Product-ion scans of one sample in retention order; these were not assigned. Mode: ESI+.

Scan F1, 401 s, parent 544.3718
peaks <- data.frame(x = c(544.3719, 504.3859, 487.3018, 486.2993, 485.2973, 441.2694, 212.0312, 186.9927, 164.9693, 146.9569, 105.0798, 104.0754, 86.0618),
  height = c(17, 1, 6, 24, 100, 2, 1, 2, 2, 9, 1, 25, 5))

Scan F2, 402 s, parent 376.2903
peaks <- data.frame(x = c(376.2912, 333.2835, 332.2798, 331.2853, 330.2819, 295.3069, 294.3032, 151.0508, 91.9926, 84.0465),
  height = c(2, 3, 27, 21, 100, 9, 47, 5, 3, 4))

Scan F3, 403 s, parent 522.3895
peaks <- data.frame(x = c(522.3890, 519.2571, 241.0864, 240.0833, 224.0865, 185.0560, 184.0523, 182.0076, 181.0045, 166.0396, 124.9718, 105.0789, 104.0760, 87.0636, 86.0621),
  height = c(100, 2, 4, 32, 3, 6, 92, 1, 27, 6, 36, 4, 74, 1, 13))

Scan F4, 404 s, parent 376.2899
peaks <- data.frame(x = c(376.2877, 333.2838, 332.2796, 331.2850, 330.2821, 295.3079, 294.3033, 179.1210, 107.0554, 106.0121, 91.9937, 84.0466),
  height = c(2, 3, 28, 20, 100, 9, 48, 2, 1, 2, 3, 5))

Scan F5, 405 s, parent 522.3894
peaks <- data.frame(x = c(522.3887, 520.3596, 520.2611, 519.3720, 519.2579, 359.1771, 342.1732, 341.1696, 339.1833, 241.0911, 240.0834, 224.0822, 185.0562, 184.0520, 182.0090, 181.0049, 167.0397, 166.0399, 165.0691, 124.9714, 121.0744, 105.0788, 104.0757, 86.0625),
  height = c(92, 2, 4, 1, 6, 1, 2, 15, 1, 3, 26, 2, 7, 100, 2, 29, 1, 7, 1, 35, 1, 3, 77, 16))

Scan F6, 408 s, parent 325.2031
peaks <- data.frame(x = c(325.2025, 303.1734, 285.1587, 282.3006, 267.1496, 235.1363, 234.0807, 231.1619, 211.1301, 185.1126, 183.0912, 173.1099, 157.0807, 150.1109, 123.0873, 109.0716, 109.0391, 107.0537, 105.0394, 95.0537),
  height = c(100, 8, 12, 5, 6, 5, 5, 5, 5, 6, 5, 8, 6, 5, 6, 7, 5, 8, 15, 12))

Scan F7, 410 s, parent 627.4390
peaks <- data.frame(x = c(624.0322, 553.3278, 535.3157, 327.2187, 326.2055, 325.2028, 319.1934, 275.1646, 237.1468, 227.0885, 223.1304, 211.1284, 209.1137, 199.0903, 197.1124, 196.1024, 195.0976, 181.0795, 173.1096, 171.0946, 169.0791, 157.0784, 149.0712, 145.0768, 133.0755, 125.0676, 121.0728, 119.0566),
  height = c(78, 51, 25, 38, 20, 100, 29, 23, 21, 20, 22, 66, 25, 21, 26, 20, 21, 23, 26, 41, 25, 36, 66, 29, 23, 25, 23, 20))

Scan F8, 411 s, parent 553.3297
peaks <- data.frame(x = c(553.3301, 237.1476, 235.1309, 225.1470, 223.1297, 221.1134, 211.1294, 209.1122, 207.0983, 197.1119, 196.1044, 195.0963, 193.0812, 183.0956, 182.0870, 181.0800, 173.1094, 171.0946, 169.0788, 157.0769, 149.0345, 145.0753, 143.0598, 133.0738, 121.0726, 121.0364, 119.0563, 105.0392),
  height = c(60, 39, 36, 31, 39, 27, 100, 42, 29, 52, 46, 42, 26, 42, 25, 33, 32, 45, 50, 56, 29, 39, 34, 32, 43, 37, 35, 25))

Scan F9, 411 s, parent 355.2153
peaks <- data.frame(x = c(355.2149, 311.3373, 310.3360, 244.1065, 209.1150, 198.1183, 195.0950, 193.0800, 185.1123, 183.0945, 181.0789, 171.0932, 169.0789, 159.0560, 157.0762, 156.0683, 155.0605, 145.0744, 143.0593, 142.0529, 141.0439, 140.9949, 135.0170, 119.0564, 116.9569, 105.0379, 98.9434, 81.0342),
  height = c(100, 2, 3, 2, 2, 2, 3, 2, 3, 12, 2, 2, 3, 2, 6, 3, 5, 2, 3, 3, 3, 2, 2, 3, 5, 7, 14, 2))

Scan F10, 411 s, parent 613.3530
peaks <- data.frame(x = c(554.3354, 553.3278, 535.3190, 285.1496, 247.1324, 237.1471, 223.1302, 221.1132, 211.1300, 209.1139, 208.1065, 207.0975, 199.1286, 197.1113, 195.0967, 183.0953, 181.0802, 173.1104, 171.0941, 169.0780, 157.0770, 149.0709, 145.0750, 133.0747, 131.0586, 121.0723, 119.0572, 105.0388),
  height = c(46, 100, 45, 41, 42, 47, 76, 41, 78, 58, 41, 44, 43, 48, 52, 50, 46, 69, 63, 60, 67, 92, 56, 69, 42, 92, 43, 42))

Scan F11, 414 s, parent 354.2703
peaks <- data.frame(x = c(310.3339, 215.1596, 204.1188, 191.1564, 190.1017, 173.1104, 159.0928, 150.1118, 149.1057, 148.0500, 147.0932, 145.0750, 135.0907, 131.0591, 123.0742, 122.0686, 121.0717, 120.0515, 109.0712, 107.0563, 106.0418, 105.0389, 95.0532, 93.0368, 91.0201, 81.0350, 79.0178, 67.0157),
  height = c(5, 3, 5, 3, 6, 3, 3, 3, 4, 6, 4, 3, 8, 5, 3, 18, 6, 4, 8, 8, 9, 100, 6, 8, 3, 7, 3, 4))

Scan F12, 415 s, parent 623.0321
peaks <- data.frame(x = c(623.0319, 559.0194, 558.0154, 541.0055, 540.0038, 478.9869, 477.9855, 475.9901, 457.9789, 455.9836, 415.9680, 413.9720, 393.9644, 351.9500, 331.9442, 289.9315),
  height = c(100, 4, 26, 8, 80, 4, 29, 18, 4, 12, 11, 10, 15, 6, 8, 4))

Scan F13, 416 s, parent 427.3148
peaks <- data.frame(x = c(409.3055, 381.3074, 270.1799, 269.1761, 267.1618, 247.2256, 187.0904, 175.0900, 174.0770, 173.0730, 163.1248, 161.1096, 161.0727, 159.0547, 149.1073, 147.0925, 147.0546, 145.0765, 136.0936, 135.0902, 135.0532, 133.0734, 122.0395, 121.0360, 109.0708, 95.0523, 93.0367, 81.0346),
  height = c(4, 8, 7, 33, 6, 10, 6, 4, 4, 25, 6, 11, 12, 8, 11, 11, 16, 4, 10, 66, 12, 6, 11, 100, 6, 4, 6, 5))

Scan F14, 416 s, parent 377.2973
peaks <- data.frame(x = c(377.2968, 359.2858, 321.2333, 193.1384, 180.1251, 179.1213, 135.0536, 123.0523, 109.0345, 107.0546),
  height = c(26, 2, 1, 4, 11, 100, 2, 8, 3, 1))

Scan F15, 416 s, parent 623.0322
peaks <- data.frame(x = c(623.0322, 558.0153, 541.0052, 540.0049, 477.9853, 475.9907, 457.9786, 455.9833, 415.9665, 413.9716, 393.9631, 373.9587, 353.9435, 351.9497, 331.9449, 289.9304),
  height = c(100, 26, 8, 78, 30, 16, 4, 15, 11, 10, 14, 4, 5, 7, 7, 4))

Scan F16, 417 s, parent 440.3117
peaks <- data.frame(x = c(440.3113, 426.2926, 425.2878, 378.3169, 377.3136, 376.3108, 362.2937, 361.3189, 360.3152, 306.2291, 264.1799, 236.1467, 222.1291, 194.0948, 166.0609, 163.0744, 153.0482, 152.0438, 149.0560, 130.0023, 125.0164, 124.0083, 95.0014, 84.9938),
  height = c(100, 1, 3, 1, 5, 18, 2, 1, 5, 1, 1, 1, 1, 2, 2, 1, 1, 9, 1, 1, 1, 1, 1, 1))

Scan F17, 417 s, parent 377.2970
peaks <- data.frame(x = c(377.2966, 359.2831, 322.2337, 321.2324, 193.1387, 180.1244, 179.1213, 147.0923, 137.0686, 135.0903, 135.0553, 123.0520, 109.0714, 109.0339, 107.0553, 95.0529),
  height = c(30, 3, 1, 3, 4, 13, 100, 1, 1, 1, 1, 13, 1, 4, 1, 2))

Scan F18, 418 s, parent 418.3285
peaks <- data.frame(x = c(418.3271, 356.3328, 355.3306, 354.3275, 337.3195, 336.3161, 133.9996, 126.0637, 108.0176, 90.0036, 72.0082),
  height = c(1, 3, 24, 100, 10, 42, 2, 2, 14, 4, 1))

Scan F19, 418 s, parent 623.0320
peaks <- data.frame(x = c(623.0316, 559.0178, 558.0154, 541.0041, 540.0038, 477.9854, 475.9898, 457.9792, 455.9821, 415.9666, 413.9698, 395.9609, 393.9630, 353.9481, 351.9524, 333.9399, 331.9438, 290.9145),
  height = c(100, 4, 25, 8, 78, 30, 17, 6, 14, 12, 11, 4, 18, 5, 7, 4, 10, 4))

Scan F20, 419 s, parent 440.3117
peaks <- data.frame(x = c(440.3114, 425.2862, 421.2634, 378.3160, 377.3122, 376.3110, 363.2971, 362.2966, 361.3185, 360.3151, 306.2284, 292.2084, 236.1441, 222.1281, 194.0955, 176.0843, 167.0635, 166.0609, 163.0732, 159.0941, 153.0479, 152.0438, 149.0558, 136.0453, 130.0021, 125.0157, 124.0078),
  height = c(100, 3, 1, 1, 4, 20, 1, 2, 2, 7, 1, 1, 2, 2, 2, 1, 1, 2, 1, 1, 2, 10, 1, 1, 1, 1, 1))

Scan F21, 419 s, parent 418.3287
peaks <- data.frame(x = c(418.3264, 416.2444, 415.2371, 399.2777, 356.3332, 355.3307, 354.3271, 343.1815, 338.3199, 337.3201, 336.3161, 331.2056, 313.1946, 140.0809, 126.0636, 109.0210, 108.0173, 97.0685, 90.0035, 86.0259, 83.0496, 72.0081),
  height = c(1, 1, 1, 2, 2, 23, 100, 1, 2, 11, 51, 3, 1, 1, 2, 1, 16, 1, 4, 1, 2, 1))

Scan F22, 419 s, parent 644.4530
peaks <- data.frame(x = c(644.4529, 642.4240, 641.5561, 641.4181, 521.5083, 520.5073, 519.4968, 518.4906, 503.4981, 502.4946, 501.4790, 500.4775, 341.1983, 339.1836, 327.2182, 325.2064, 281.2497, 280.2507, 265.2561, 264.2542, 262.2387, 133.0763, 132.0749, 105.0798, 104.0758, 86.0614),
  height = c(100, 1, 1, 2, 2, 5, 1, 3, 3, 5, 1, 2, 1, 1, 1, 1, 1, 2, 1, 5, 1, 1, 12, 2, 37, 1))

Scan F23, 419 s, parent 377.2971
peaks <- data.frame(x = c(377.2969, 359.2860, 335.2470, 322.2346, 321.2319, 303.2217, 261.2066, 180.1258, 179.1214, 175.1253, 161.1086, 147.0920, 137.0693, 135.0897, 135.0540, 133.0744, 124.0556, 123.0522, 121.0726, 119.0566, 111.0506, 109.0711, 109.0344, 107.0552, 105.0392, 95.0536, 93.0375, 81.0351),
  height = c(100, 10, 4, 11, 62, 6, 3, 3, 31, 3, 5, 4, 6, 3, 6, 4, 7, 79, 4, 6, 3, 5, 8, 5, 3, 5, 3, 2))

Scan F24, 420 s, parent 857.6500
peaks <- data.frame(x = c(842.6359, 799.5362, 795.5559, 669.6099, 668.6046, 545.3491, 544.3171, 483.3561, 482.3559, 448.2857, 443.3174, 442.3134, 441.3148, 440.3116, 439.2144, 437.1893, 421.2683, 415.2472, 377.3221, 376.3091, 339.2030, 184.0532, 154.9877, 152.0462, 123.0870, 105.0814, 104.0756, 86.0622),
  height = c(2, 2, 2, 12, 4, 2, 3, 5, 23, 3, 2, 8, 26, 100, 2, 5, 3, 3, 2, 2, 2, 13, 2, 2, 2, 2, 17, 2))

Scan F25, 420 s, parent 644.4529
peaks <- data.frame(x = c(644.4527, 642.4202, 641.5585, 641.4207, 627.5245, 522.5157, 521.5101, 520.5073, 519.4930, 518.4902, 503.4996, 502.4954, 501.4819, 500.4781, 343.2137, 339.1855, 327.2180, 325.2044, 280.2509, 265.2565, 264.2542, 262.2383, 252.1303, 132.0746, 109.0702, 105.0789, 104.0759, 86.0630),
  height = c(100, 2, 1, 4, 1, 1, 5, 13, 1, 4, 4, 14, 1, 3, 1, 4, 2, 3, 6, 2, 12, 4, 1, 15, 1, 2, 45, 2))

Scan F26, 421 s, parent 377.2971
peaks <- data.frame(x = c(377.2970, 359.2878, 335.2480, 329.1924, 322.2336, 321.2316, 317.2739, 311.1805, 303.2201, 193.1373, 180.1244, 179.1216, 165.1031, 161.1077, 159.0944, 151.0859, 149.0706, 147.0910, 137.0704, 135.0526, 124.0562, 123.0522, 121.0722, 119.0566, 111.0508, 109.0338, 107.0557, 95.0526),
  height = c(100, 9, 4, 4, 12, 70, 5, 4, 6, 4, 6, 43, 4, 3, 5, 5, 3, 4, 8, 7, 7, 76, 6, 7, 3, 8, 5, 5))

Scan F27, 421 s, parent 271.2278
peaks <- data.frame(x = c(271.2272, 215.1615, 201.1435, 199.1281, 187.1275, 175.1245, 173.1125, 163.1244, 161.1087, 159.0928, 157.0769, 149.1063, 147.0912, 145.0751, 135.0897, 133.0744, 131.0585, 123.0886, 121.0725, 119.0567, 117.0401, 109.0709, 107.0539, 105.0386, 95.0527, 93.0363, 91.0208, 81.0352),
  height = c(62, 47, 61, 23, 49, 31, 44, 27, 58, 73, 23, 43, 77, 100, 46, 75, 42, 40, 62, 69, 24, 44, 85, 75, 40, 69, 38, 26))

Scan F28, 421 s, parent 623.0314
peaks <- data.frame(x = c(623.0322, 558.0168, 541.0052, 540.0047, 478.9851, 477.9864, 475.9888, 457.9781, 455.9811, 415.9663, 413.9720, 393.9635, 351.9500, 331.9434, 289.9290),
  height = c(100, 25, 10, 80, 4, 32, 16, 5, 12, 12, 8, 13, 6, 9, 5))

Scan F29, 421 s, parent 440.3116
peaks <- data.frame(x = c(440.3101, 438.2014, 437.1906, 421.2655, 383.2836, 383.2011, 381.1855, 377.3158, 376.3101, 363.2944, 360.3119, 329.1913, 311.1801, 264.1824, 225.0892, 193.0847, 184.0512, 183.0942, 175.1306, 173.1160, 159.0560, 152.0433, 148.9869, 147.0916, 145.0747, 125.0158, 105.0422, 84.9942),
  height = c(100, 2, 3, 4, 2, 3, 2, 6, 17, 2, 8, 3, 3, 2, 2, 2, 3, 2, 2, 2, 2, 6, 2, 4, 3, 2, 4, 4))

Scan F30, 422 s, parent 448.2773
peaks <- data.frame(x = c(448.2758, 445.3306, 445.2411, 433.3217, 432.3267, 432.2965, 429.2655, 311.1737, 294.1676, 293.1653, 289.1804, 288.1887, 287.1864, 203.0712, 202.0652, 184.0524, 163.1245, 161.1096, 156.0540, 134.0699, 126.0044, 95.0532),
  height = c(100, 4, 5, 3, 4, 4, 4, 6, 5, 4, 4, 4, 37, 10, 51, 7, 3, 4, 41, 11, 6, 5))

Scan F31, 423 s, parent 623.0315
peaks <- data.frame(x = c(623.0318, 558.0153, 541.0090, 540.0043, 478.9854, 477.9865, 475.9903, 455.9813, 415.9670, 413.9711, 393.9632, 353.9457, 351.9518, 331.9437, 329.9476, 289.9322),
  height = c(100, 29, 8, 83, 4, 31, 14, 15, 10, 10, 18, 5, 5, 11, 4, 5))

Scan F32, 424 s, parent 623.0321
peaks <- data.frame(x = c(623.0313, 558.0142, 541.0060, 540.0043, 477.9861, 475.9903, 457.9786, 455.9819, 415.9668, 413.9697, 395.9617, 393.9644, 351.9506, 331.9435, 289.9316),
  height = c(100, 25, 8, 79, 35, 19, 6, 17, 12, 10, 4, 16, 6, 9, 5))

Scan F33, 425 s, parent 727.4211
peaks <- data.frame(x = c(727.4195, 725.4160, 709.4129, 699.4237, 684.4373, 683.4265, 669.4083, 668.4052, 667.3971, 665.3774, 639.4029, 425.2497, 424.2519, 417.2822, 413.1846, 412.2135, 411.2063, 399.2039, 397.1938, 367.1747, 365.2302, 351.1752, 339.2791, 339.1791, 325.2646, 321.3022, 184.0525, 104.0758),
  height = c(100, 1, 1, 1, 1, 1, 2, 4, 13, 1, 1, 1, 1, 1, 2, 1, 5, 1, 1, 1, 1, 1, 1, 1, 1, 2, 2, 1))

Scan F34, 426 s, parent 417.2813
peaks <- data.frame(x = c(417.2820, 415.2688, 415.2117, 369.2264, 368.1896, 357.2285, 357.1931, 355.2128, 355.1770, 354.3271, 349.2166, 344.1924, 343.1843, 331.2040, 323.2205, 313.1952, 297.1942, 296.1864, 295.1822, 211.1299, 159.0576, 149.1081, 148.9854, 145.0782, 131.0605, 129.0431, 119.0553, 95.0533),
  height = c(100, 7, 5, 7, 5, 6, 5, 5, 6, 13, 8, 5, 18, 60, 5, 27, 6, 7, 24, 6, 8, 8, 5, 8, 7, 5, 10, 10))

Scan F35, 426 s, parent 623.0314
peaks <- data.frame(x = c(623.0323, 558.0146, 541.0055, 540.0043, 477.9843, 475.9871, 457.9789, 455.9837, 415.9682, 413.9739, 393.9644, 353.9448, 351.9520, 331.9424, 289.9288),
  height = c(100, 24, 8, 78, 33, 17, 6, 15, 9, 10, 17, 4, 5, 8, 5))

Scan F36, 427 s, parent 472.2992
peaks <- data.frame(x = c(472.2990, 414.2840, 413.2799, 412.2758, 376.2466, 375.2416, 331.2075, 315.2185, 313.1942),
  height = c(100, 3, 20, 62, 1, 3, 2, 4, 1))

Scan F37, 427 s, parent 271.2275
peaks <- data.frame(x = c(271.2287, 215.1625, 213.1445, 201.1456, 199.1276, 187.1277, 173.1104, 171.0937, 163.1218, 161.1086, 159.0930, 157.0773, 149.1070, 147.0903, 145.0753, 143.0585, 135.0907, 133.0748, 131.0577, 121.0727, 119.0564, 117.0411, 109.0706, 107.0546, 105.0386, 95.0527, 93.0373, 81.0351),
  height = c(53, 48, 41, 35, 30, 38, 66, 38, 30, 47, 93, 24, 27, 100, 92, 28, 50, 66, 60, 58, 68, 32, 32, 45, 65, 40, 24, 28))

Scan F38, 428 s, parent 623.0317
peaks <- data.frame(x = c(623.0319, 558.0156, 541.0087, 540.0043, 477.9854, 475.9886, 457.9785, 455.9836, 415.9673, 413.9712, 393.9633, 367.1842, 351.9505, 333.9402, 331.9439, 269.9192),
  height = c(100, 26, 8, 75, 31, 15, 6, 16, 10, 11, 14, 5, 6, 4, 10, 4))

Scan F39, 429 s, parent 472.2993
peaks <- data.frame(x = c(472.2984, 469.3535, 469.3189, 419.3322, 414.2867, 413.2784, 412.2768, 375.2435, 369.3422, 339.1846, 331.2042, 315.2185, 313.2026, 312.2879, 295.1822, 200.9318, 185.1101, 149.1086, 145.0756, 145.0221, 131.0597, 125.0704, 115.0084, 103.0086, 96.9958, 95.0544, 85.0659, 71.0480),
  height = c(100, 3, 2, 2, 4, 24, 75, 2, 3, 2, 4, 10, 2, 2, 3, 2, 2, 2, 2, 4, 2, 2, 2, 4, 5, 2, 4, 3))

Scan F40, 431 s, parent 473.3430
peaks <- data.frame(x = c(471.3225, 453.3454, 413.2802, 412.2782, 299.2237, 281.2146, 195.1530, 183.1887, 171.0963, 169.1729, 159.0951, 157.0785, 157.0232, 149.1086, 147.0892, 145.0232, 139.0861, 121.0706, 113.1029, 109.0695, 104.0770, 103.0074, 99.0867, 99.0127, 96.9960, 85.0669, 71.0492, 68.9964),
  height = c(28, 8, 22, 41, 8, 7, 29, 9, 9, 11, 14, 11, 8, 7, 8, 30, 7, 8, 13, 8, 10, 52, 10, 7, 100, 56, 31, 52))

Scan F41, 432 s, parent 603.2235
peaks <- data.frame(x = c(603.2228, 548.2041, 546.2249, 545.2114, 544.2076, 543.2010, 530.1909, 529.1950, 528.2081, 527.2048, 526.1952, 525.1895, 521.2100, 520.2085, 516.2126, 512.1820, 502.2268, 501.2227, 500.2126, 499.2083, 498.2010, 497.1932, 488.2184, 484.1875, 483.2133, 482.2071, 472.2185, 471.2129),
  height = c(100, 4, 2, 5, 15, 12, 4, 11, 29, 69, 9, 6, 3, 7, 4, 2, 3, 11, 25, 63, 56, 5, 4, 6, 8, 6, 4, 4))

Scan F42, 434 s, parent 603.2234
peaks <- data.frame(x = c(603.2246, 548.2026, 545.2169, 544.2072, 543.2043, 530.2167, 529.2169, 528.2097, 527.2047, 526.1935, 525.1949, 520.2104, 502.2298, 501.2233, 500.2132, 499.2077, 498.2022, 497.1933, 488.2184, 484.2144, 484.1906, 483.2114, 482.2032, 473.2243, 287.2236, 269.2118, 147.0918, 121.0740),
  height = c(100, 4, 4, 11, 13, 5, 20, 29, 83, 9, 5, 9, 6, 18, 37, 66, 68, 8, 5, 6, 6, 10, 7, 4, 10, 4, 4, 4))

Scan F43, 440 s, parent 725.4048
peaks <- data.frame(x = c(725.4055, 723.5639, 723.4661, 723.4029, 722.5580, 722.4639, 683.4762, 666.3907, 665.3890, 411.2361, 399.2078, 382.2000, 381.1972, 373.1892, 370.1970, 369.1366, 368.1833, 367.1793, 344.2052, 339.1859, 335.2040, 322.1753, 321.3023, 321.1723, 199.1331, 189.1047, 132.0750, 104.0766),
  height = c(76, 10, 4, 3, 20, 2, 3, 5, 14, 2, 5, 19, 81, 5, 2, 2, 21, 100, 3, 4, 2, 4, 2, 19, 2, 3, 9, 4))

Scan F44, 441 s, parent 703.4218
peaks <- data.frame(x = c(701.4384, 700.4175, 644.4056, 643.4066, 641.4132, 626.3887, 625.3844, 399.2095, 389.2012, 387.2399, 387.2098, 386.2314, 385.2296, 383.2181, 381.1871, 378.2651, 373.1913, 371.1858, 359.1736, 355.1715, 351.1736, 345.2297, 342.2037, 339.1852, 327.2262, 325.1999, 226.9333, 179.0847),
  height = c(100, 36, 5, 7, 9, 10, 10, 8, 9, 8, 9, 12, 45, 6, 7, 11, 5, 7, 6, 8, 6, 5, 6, 22, 6, 9, 5, 22))

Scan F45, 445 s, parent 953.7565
peaks <- data.frame(x = c(500.3628, 499.3574, 424.3413, 423.3412, 347.3325, 346.3294, 345.3266, 328.3189, 327.3152, 265.0797, 253.2742, 247.0669, 183.1892, 169.1733, 155.1551, 141.1369, 133.0226, 127.1192, 115.0099, 113.1029, 99.0853, 96.9960, 94.0255, 93.0218, 85.0669, 75.0086, 71.0497),
  height = c(3, 12, 2, 4, 2, 20, 100, 1, 6, 2, 2, 1, 1, 1, 2, 3, 4, 2, 1, 2, 2, 2, 1, 22, 2, 6, 1))

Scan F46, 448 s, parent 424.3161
peaks <- data.frame(x = c(424.3157, 422.2985, 409.2912, 361.3167, 360.3150, 358.2973, 347.3015, 346.2986, 290.2317, 276.2159, 248.1830, 221.1560, 220.1491, 206.1324, 179.1017, 178.0987, 150.0641, 148.0458, 137.0534, 136.0466, 109.0203),
  height = c(100, 3, 3, 3, 14, 1, 1, 1, 1, 1, 1, 1, 2, 2, 1, 2, 5, 1, 1, 6, 1))

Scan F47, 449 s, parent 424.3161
peaks <- data.frame(x = c(424.3152, 422.2994, 410.2963, 409.2905, 362.3156, 361.3170, 360.3150, 358.2946, 346.2993, 343.2068, 325.1938, 307.1815, 290.2324, 276.2190, 248.1825, 220.1484, 206.1326, 195.0912, 178.0989, 169.0504, 150.0635, 148.0473, 137.0550, 136.0466, 133.0762, 119.0576, 109.0696, 109.0182),
  height = c(100, 6, 1, 1, 1, 3, 16, 2, 2, 2, 2, 2, 2, 1, 2, 3, 2, 1, 4, 1, 8, 2, 1, 8, 1, 1, 1, 2))

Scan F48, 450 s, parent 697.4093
peaks <- data.frame(x = c(697.4091, 695.3987, 694.4496, 694.4034, 639.4086, 638.3994, 637.3885, 385.2285, 383.2166, 381.1978, 369.1848, 368.1829, 367.1795, 357.1796, 355.2057, 354.2045, 353.1998, 343.2265, 340.1836, 339.1844, 184.0487),
  height = c(100, 4, 1, 1, 2, 1, 3, 2, 2, 4, 2, 18, 92, 1, 3, 16, 72, 1, 1, 4, 1))

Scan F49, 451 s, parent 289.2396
peaks <- data.frame(x = c(289.2401, 271.2281, 215.1599, 201.1431, 187.1279, 175.1264, 173.1106, 171.0938, 163.1247, 161.1091, 159.0928, 149.1084, 147.0910, 145.0748, 135.0898, 133.0742, 131.0588, 123.0885, 121.0724, 119.0564, 109.0710, 107.0548, 105.0393, 95.0526, 93.0373, 91.0203, 81.0348, 79.0186),
  height = c(42, 22, 39, 26, 21, 34, 46, 22, 21, 43, 62, 67, 68, 39, 51, 61, 21, 57, 55, 59, 60, 100, 59, 49, 63, 17, 52, 18))

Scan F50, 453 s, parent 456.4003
peaks <- data.frame(x = c(456.3986, 454.3299, 453.3310, 413.2009, 399.3257, 398.3222, 397.3232, 397.2707, 377.3084, 325.1476, 295.2838, 277.2740, 185.1126, 184.9888, 184.0520, 165.1406, 163.0884, 159.0932, 144.0758, 144.0499, 129.0423, 123.0883, 123.0125, 119.0583, 95.0523, 85.9982, 84.9943, 60.0429),
  height = c(100, 1, 1, 1, 1, 2, 20, 1, 1, 1, 2, 1, 1, 1, 3, 1, 2, 2, 14, 1, 1, 1, 1, 2, 2, 6, 64, 1))

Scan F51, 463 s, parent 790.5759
peaks <- data.frame(x = c(790.5751, 788.5468, 787.5408, 787.4879, 735.5474, 734.5154, 733.5131, 732.5033, 731.5002, 609.5168, 608.5066, 607.5031, 587.5323, 586.5240, 585.5193, 511.3600, 485.3503, 472.3109, 447.2821, 331.2088, 326.2097, 185.0583, 184.0518, 146.9555, 104.0770, 97.0690, 86.0643, 71.0482),
  height = c(36, 4, 3, 5, 3, 4, 11, 24, 55, 4, 8, 24, 5, 7, 12, 6, 5, 3, 5, 3, 3, 4, 100, 15, 3, 3, 4, 4))

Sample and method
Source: Sarcophyton glaucum
Instrument: maXis
Material: soft coral crude extract
Strain: S. glaucum clade F
Setting: Short Drop-Off
Extract: dichloromethane-methanol (1:1)
Latitude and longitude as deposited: 7.27 N, 134.53 E
Method: C18 reverse phase, ESI positive, maXis
Study: Sarcophyton coral samples from Palau
Repository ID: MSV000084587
